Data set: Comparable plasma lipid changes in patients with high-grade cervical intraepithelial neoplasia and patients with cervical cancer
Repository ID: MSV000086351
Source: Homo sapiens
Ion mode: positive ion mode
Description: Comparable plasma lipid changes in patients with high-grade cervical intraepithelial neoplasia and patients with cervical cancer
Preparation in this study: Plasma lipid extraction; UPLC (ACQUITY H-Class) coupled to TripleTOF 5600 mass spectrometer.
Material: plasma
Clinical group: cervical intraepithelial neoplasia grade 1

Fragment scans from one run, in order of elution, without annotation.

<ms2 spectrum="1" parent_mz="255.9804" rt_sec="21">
<peak_mz>239.1576 239.1532 239.1467 239.1401 213.9765 196.9202 196.9123 177.1108 152.9259 133.0900 89.0606</peak_mz>
<abundance>50 89 100 45 11 34 16 11 11 11 11</abundance>
</ms2>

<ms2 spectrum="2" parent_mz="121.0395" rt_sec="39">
<peak_mz>121.0400 121.0369 93.0537 93.0469 93.0428 91.0663 89.0578 67.0615 66.0334 61.0683 59.0580 59.0482</peak_mz>
<abundance>100 56 7 11 11 4 4 4 4 7 4 4</abundance>
</ms2>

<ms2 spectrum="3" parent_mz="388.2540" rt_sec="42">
<peak_mz>388.2563 371.3073 371.2446 371.2337 371.2283 371.2228 371.2174 371.2120 371.0949 177.1161 133.0880 129.0540 59.0709</peak_mz>
<abundance>100 8 17 30 52 30 30 13 8 13 8 8 4</abundance>
</ms2>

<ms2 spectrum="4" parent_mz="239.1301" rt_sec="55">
<peak_mz>239.1290 197.1005 177.1143 163.0850 163.0778 163.0724 133.0882 133.0849 117.0888 105.0340 89.0698 89.0578 59.0558 59.0515</peak_mz>
<abundance>100 11 17 22 99 94 27 22 17 17 11 17 11 11</abundance>
</ms2>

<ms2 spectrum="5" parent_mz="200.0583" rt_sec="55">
<peak_mz>200.0589 200.0549 159.0308 158.9969 158.9898 140.0019 139.9952 98.9798 98.9770 98.9728</peak_mz>
<abundance>37 16 31 37 31 79 21 37 100 53</abundance>
</ms2>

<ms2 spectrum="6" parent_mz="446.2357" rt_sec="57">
<peak_mz>446.2403 446.2343 430.0987 411.2177 346.2172 346.1961 344.8961 341.9949 341.0183 309.1740 147.0652 60.0633 59.0699 59.0612</peak_mz>
<abundance>48 100 9 9 5 5 5 5 5 5 5 9 9 9</abundance>
</ms2>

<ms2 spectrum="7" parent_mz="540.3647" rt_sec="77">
<peak_mz>540.3659 540.3594 507.0950 465.8417 450.9321 448.9989 104.1078</peak_mz>
<abundance>100 90 5 5 5 5 5</abundance>
</ms2>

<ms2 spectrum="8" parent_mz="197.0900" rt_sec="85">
<peak_mz>155.0769 152.9325 152.9238 135.0970 125.0992 113.0376 81.0704 74.1016</peak_mz>
<abundance>100 100 100 32 32 100 32 32</abundance>
</ms2>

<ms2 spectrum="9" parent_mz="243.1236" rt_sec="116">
<peak_mz>243.1219 187.1565 187.1507 187.1449 113.0603</peak_mz>
<abundance>100 50 90 60 70</abundance>
</ms2>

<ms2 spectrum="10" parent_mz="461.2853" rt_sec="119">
<peak_mz>461.2849 461.2788 379.1815 378.2384 327.1663 316.1590 294.9859 274.1511 181.1268 59.0764 59.0720 59.0666 59.0612</peak_mz>
<abundance>100 55 5 5 5 5 5 5 5 10 5 20 10</abundance>
</ms2>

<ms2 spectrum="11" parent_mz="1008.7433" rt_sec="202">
<peak_mz>1008.7418 1008.7283 946.9349 946.8524 946.7263 946.6480 924.7449 166.0792</peak_mz>
<abundance>100 100 4 4 4 4 4 4</abundance>
</ms2>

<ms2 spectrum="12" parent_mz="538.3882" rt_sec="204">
<peak_mz>538.3909 521.4202 521.1558 521.0977 505.0992 417.0514 283.0488 281.0461 88.1083</peak_mz>
<abundance>100 76 100 49 76 49 49 49 24</abundance>
</ms2>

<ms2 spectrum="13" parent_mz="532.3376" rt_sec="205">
<peak_mz>532.3433 532.3334 515.4208 473.2758 473.2635 384.2001 369.2116 367.9801 337.3079 290.9475 208.1388 206.0872 107.9719 59.0590</peak_mz>
<abundance>61 100 7 7 7 4 4 4 4 4 4 4 4 4</abundance>
</ms2>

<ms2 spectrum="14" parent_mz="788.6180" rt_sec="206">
<peak_mz>788.6198 788.6119 771.5763 757.7807 748.3049 745.2084 744.3716 727.2175 454.7655 351.1477</peak_mz>
<abundance>100 88 21 11 11 11 11 11 11 11</abundance>
</ms2>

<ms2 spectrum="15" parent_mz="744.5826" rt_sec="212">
<peak_mz>744.5840 684.8782 661.0222 660.5029 649.4346 535.7779 337.3103</peak_mz>
<abundance>100 5 5 5 5 5 5</abundance>
</ms2>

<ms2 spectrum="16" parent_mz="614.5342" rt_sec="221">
<peak_mz>614.5396 614.5326 597.5074 597.4935 317.2801 317.2701 317.2650 317.2600 299.2598 299.2500 281.2448</peak_mz>
<abundance>50 50 45 28 28 50 100 61 28 28 39</abundance>
</ms2>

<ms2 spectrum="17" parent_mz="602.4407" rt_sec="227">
<peak_mz>602.4437 602.4368 593.9257</peak_mz>
<abundance>100 72 18</abundance>
</ms2>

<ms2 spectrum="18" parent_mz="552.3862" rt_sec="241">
<peak_mz>552.3901 552.3801 534.4600 494.2563</peak_mz>
<abundance>100 52 11 15</abundance>
</ms2>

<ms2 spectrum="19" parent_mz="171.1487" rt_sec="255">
<peak_mz>171.1503 171.1466 94.0610 89.0685</peak_mz>
<abundance>100 82 7 11</abundance>
</ms2>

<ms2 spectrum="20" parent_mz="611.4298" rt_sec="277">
<peak_mz>611.4271 418.3767 356.0710 355.0826</peak_mz>
<abundance>100 50 30 20</abundance>
</ms2>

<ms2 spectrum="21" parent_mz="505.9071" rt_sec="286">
<peak_mz>497.8724 497.3839 497.3712 497.3555 496.8704</peak_mz>
<abundance>38 100 62 24 24</abundance>
</ms2>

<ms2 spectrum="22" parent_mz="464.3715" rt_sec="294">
<peak_mz>464.3704 447.1121 447.0852 431.0838 223.0590 74.1029 74.0956</peak_mz>
<abundance>100 50 19 12 12 56 63</abundance>
</ms2>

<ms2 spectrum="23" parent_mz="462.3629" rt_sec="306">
<peak_mz>445.1367 445.1218 445.1129 445.1069 429.0885 429.0827 429.0710 341.0105</peak_mz>
<abundance>33 100 83 61 28 39 11 17</abundance>
</ms2>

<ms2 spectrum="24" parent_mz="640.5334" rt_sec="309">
<peak_mz>640.5424 640.5316 640.5245 623.5249 623.4861 599.4189 597.1174 580.5274 57.0738</peak_mz>
<abundance>82 100 53 11 11 6 6 6 6</abundance>
</ms2>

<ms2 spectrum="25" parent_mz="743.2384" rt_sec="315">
<peak_mz>743.2390 743.2313 680.9570 662.9780 59.0624</peak_mz>
<abundance>100 78 5 5 5</abundance>
</ms2>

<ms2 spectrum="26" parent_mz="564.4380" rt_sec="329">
<peak_mz>564.4436 564.4335 484.3995 102.1351</peak_mz>
<abundance>58 100 4 4</abundance>
</ms2>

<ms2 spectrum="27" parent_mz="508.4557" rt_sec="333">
<peak_mz>508.4614 508.4518 499.8420 491.4467 491.4404 491.4310 491.4247 491.4185 341.3394 118.1215 88.1149</peak_mz>
<abundance>85 100 7 15 34 38 26 30 7 7 4</abundance>
</ms2>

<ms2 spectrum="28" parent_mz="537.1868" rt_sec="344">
<peak_mz>537.1824 520.1311 504.1127 504.0937 282.0540 282.0446 281.0488 281.0417</peak_mz>
<abundance>100 36 36 27 36 18 36 27</abundance>
</ms2>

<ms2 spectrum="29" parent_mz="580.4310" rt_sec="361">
<peak_mz>580.4363 580.4227 545.8587 545.5022 545.4099 536.2786 521.0914 520.2209 518.8297 518.7718 493.0830 184.0709</peak_mz>
<abundance>100 82 6 6 6 6 6 6 6 6 6 6</abundance>
</ms2>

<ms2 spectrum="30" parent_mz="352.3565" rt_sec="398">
<peak_mz>352.3616 352.3537 74.1005 74.0957 73.8757</peak_mz>
<abundance>50 100 12 6 3</abundance>
</ms2>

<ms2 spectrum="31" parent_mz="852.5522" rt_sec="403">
<peak_mz>852.5643 852.5478 849.9796 184.0729</peak_mz>
<abundance>100 88 11 5</abundance>
</ms2>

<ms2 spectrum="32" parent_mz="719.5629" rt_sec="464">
<peak_mz>719.5676 657.6549 634.9798 610.8118 601.8533 585.8229 577.2368 465.3446 405.2906 380.9910 297.2176 254.1602 242.1643 184.0726</peak_mz>
<abundance>100 6 6 6 6 6 6 6 6 6 6 6 6 19</abundance>
</ms2>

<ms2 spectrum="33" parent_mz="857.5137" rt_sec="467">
<peak_mz>857.5211 857.5087 184.0651</peak_mz>
<abundance>65 100 5</abundance>
</ms2>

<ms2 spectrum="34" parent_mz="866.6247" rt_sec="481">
<peak_mz>866.6319 866.6194 808.5996 808.5755 808.5674 808.5474 807.5674</peak_mz>
<abundance>100 57 42 46 51 42 9</abundance>
</ms2>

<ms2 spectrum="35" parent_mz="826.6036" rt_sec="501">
<peak_mz>826.6124 826.6002 826.5921 768.5878 768.5604 768.5526 768.5447 768.5369 768.5095</peak_mz>
<abundance>84 99 95 18 56 100 84 66 18</abundance>
</ms2>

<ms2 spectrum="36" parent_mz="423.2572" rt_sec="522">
<peak_mz>423.2586 423.2528 368.1976 368.1814 367.1979 367.1898 367.1736</peak_mz>
<abundance>100 31 26 10 26 37 10</abundance>
</ms2>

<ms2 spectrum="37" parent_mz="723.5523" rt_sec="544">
<peak_mz>723.5563 723.5487 360.2664</peak_mz>
<abundance>100 95 5</abundance>
</ms2>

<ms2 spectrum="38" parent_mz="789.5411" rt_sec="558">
<peak_mz>789.5517 789.5398 789.5318 731.6165 731.5974</peak_mz>
<abundance>64 100 64 16 24</abundance>
</ms2>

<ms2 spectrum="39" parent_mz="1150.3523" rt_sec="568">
<peak_mz>1150.3567 1150.3470 784.5823 782.5455 781.5577 781.5419 781.5301 780.5469 759.5791 758.5709</peak_mz>
<abundance>93 100 38 23 23 31 15 15 31 46</abundance>
</ms2>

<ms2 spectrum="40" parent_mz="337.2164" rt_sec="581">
<peak_mz>337.2196 337.2144 226.1549 216.9483 190.9057 183.1405 151.0377 125.0616 59.0776 59.0624 58.8942</peak_mz>
<abundance>100 93 7 7 7 7 7 7 14 86 7</abundance>
</ms2>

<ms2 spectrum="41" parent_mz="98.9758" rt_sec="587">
<peak_mz>98.9785 98.9757 80.9766 58.0709 58.0644 54.9978 54.9895 54.9853</peak_mz>
<abundance>61 100 5 8 5 8 16 11</abundance>
</ms2>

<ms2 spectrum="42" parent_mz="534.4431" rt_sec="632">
<peak_mz>534.4476 534.4411 520.0757 517.4305 517.4208 517.4144 517.3984 517.3309 331.2220 331.2092 143.0141</peak_mz>
<abundance>44 67 5 62 89 100 100 11 28 11 11</abundance>
</ms2>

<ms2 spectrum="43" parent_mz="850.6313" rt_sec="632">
<peak_mz>850.6302 834.6147 834.6066 834.5984 834.5903 834.5739 832.0045 792.5925 792.5766 792.5687</peak_mz>
<abundance>28 81 91 100 100 43 10 23 23 19</abundance>
</ms2>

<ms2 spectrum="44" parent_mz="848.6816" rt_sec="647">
<peak_mz>848.6777 761.6163 761.6085 761.5928 761.5812 761.5695 761.5461 760.5911</peak_mz>
<abundance>49 39 39 95 100 100 28 33</abundance>
</ms2>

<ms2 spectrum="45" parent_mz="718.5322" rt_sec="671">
<peak_mz>718.5333 718.5257 688.3317 583.9675 577.5458 577.5323 577.5255 577.5187 577.5119 184.0613</peak_mz>
<abundance>95 100 5 5 11 17 28 28 17 5</abundance>
</ms2>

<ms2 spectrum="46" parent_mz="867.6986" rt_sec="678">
<peak_mz>867.7046 867.6921 809.6680 809.6599 809.6478 809.6398 787.5961 787.5803</peak_mz>
<abundance>55 55 45 77 100 83 66 22</abundance>
</ms2>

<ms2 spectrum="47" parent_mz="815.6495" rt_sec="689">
<peak_mz>815.6497 757.6291 757.6058 757.5902 757.5707 185.0748 184.0651</peak_mz>
<abundance>100 22 14 14 7 7 7</abundance>
</ms2>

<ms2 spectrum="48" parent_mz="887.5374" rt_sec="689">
<peak_mz>887.5443 887.5359 786.6091 786.5894 786.5775</peak_mz>
<abundance>100 100 34 44 39</abundance>
</ms2>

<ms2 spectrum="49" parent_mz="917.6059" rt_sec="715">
<peak_mz>917.6157 917.6071 917.5943 895.5753</peak_mz>
<abundance>100 100 93 15</abundance>
</ms2>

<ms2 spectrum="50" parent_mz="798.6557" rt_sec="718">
<peak_mz>798.6742 798.6622 798.6542 798.6462 798.6382 798.6302 798.6223 798.5983 798.5664 798.5544 798.5464 798.5385 798.5305 798.5145</peak_mz>
<abundance>35 90 87 82 89 73 51 39 47 58 100 81 86 60</abundance>
</ms2>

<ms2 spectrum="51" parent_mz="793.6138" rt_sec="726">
<peak_mz>793.6225 793.6146 793.6026 461.1846</peak_mz>
<abundance>60 80 100 4</abundance>
</ms2>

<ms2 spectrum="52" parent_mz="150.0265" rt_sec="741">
<peak_mz>150.0300 150.0248 122.0333 122.0224 116.0526 106.0307 94.0454 94.0331 80.0621 66.0423 65.0494 65.0437 59.0534</peak_mz>
<abundance>100 85 14 3 3 3 3 3 3 6 3 3 3</abundance>
</ms2>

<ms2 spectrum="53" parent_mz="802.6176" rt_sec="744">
<peak_mz>802.6189 740.8746 740.8015 739.0144 736.8267 728.4477 714.8939 707.2081 186.0735 184.0918</peak_mz>
<abundance>100 5 5 5 5 5 5 5 5 5</abundance>
</ms2>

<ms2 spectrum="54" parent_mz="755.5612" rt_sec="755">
<peak_mz>755.5641 755.5525 566.8182 564.5700 471.0580 395.3061 394.2870 393.2945 365.2388 364.2728 363.2865 361.2910 295.3205 164.0171</peak_mz>
<abundance>68 100 4 4 4 4 4 4 4 4 4 4 4 4</abundance>
</ms2>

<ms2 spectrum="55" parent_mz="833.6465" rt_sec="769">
<peak_mz>833.6502 833.6421 781.8442 775.6225 774.5762 773.6877 771.9124 771.8575 487.8343 446.2570</peak_mz>
<abundance>70 100 5 5 5 5 5 10 5 5</abundance>
</ms2>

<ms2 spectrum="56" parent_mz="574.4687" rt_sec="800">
<peak_mz>574.4698 469.0671 452.9170 411.3172 410.8245 391.2910 369.8574 313.2787 294.0691 279.1683 102.1236 60.0688 59.0841 59.0602</peak_mz>
<abundance>100 5 5 5 5 5 5 5 5 5 5 5 5 10</abundance>
</ms2>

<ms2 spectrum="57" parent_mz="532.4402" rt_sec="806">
<peak_mz>532.4434 532.4368 515.4296 515.4167 515.4103 515.3975 515.3879 329.2188 329.2111</peak_mz>
<abundance>65 76 48 100 93 48 23 20 24</abundance>
</ms2>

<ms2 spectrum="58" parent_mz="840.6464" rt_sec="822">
<peak_mz>840.6528 840.6405 117.1054</peak_mz>
<abundance>52 100 2</abundance>
</ms2>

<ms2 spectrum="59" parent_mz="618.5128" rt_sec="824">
<peak_mz>618.5221 618.5151 616.5734 616.5208 601.5349 601.3720 156.1241</peak_mz>
<abundance>100 58 4 4 4 4 4</abundance>
</ms2>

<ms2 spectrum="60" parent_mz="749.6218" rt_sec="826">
<peak_mz>749.6235 747.2889</peak_mz>
<abundance>100 6</abundance>
</ms2>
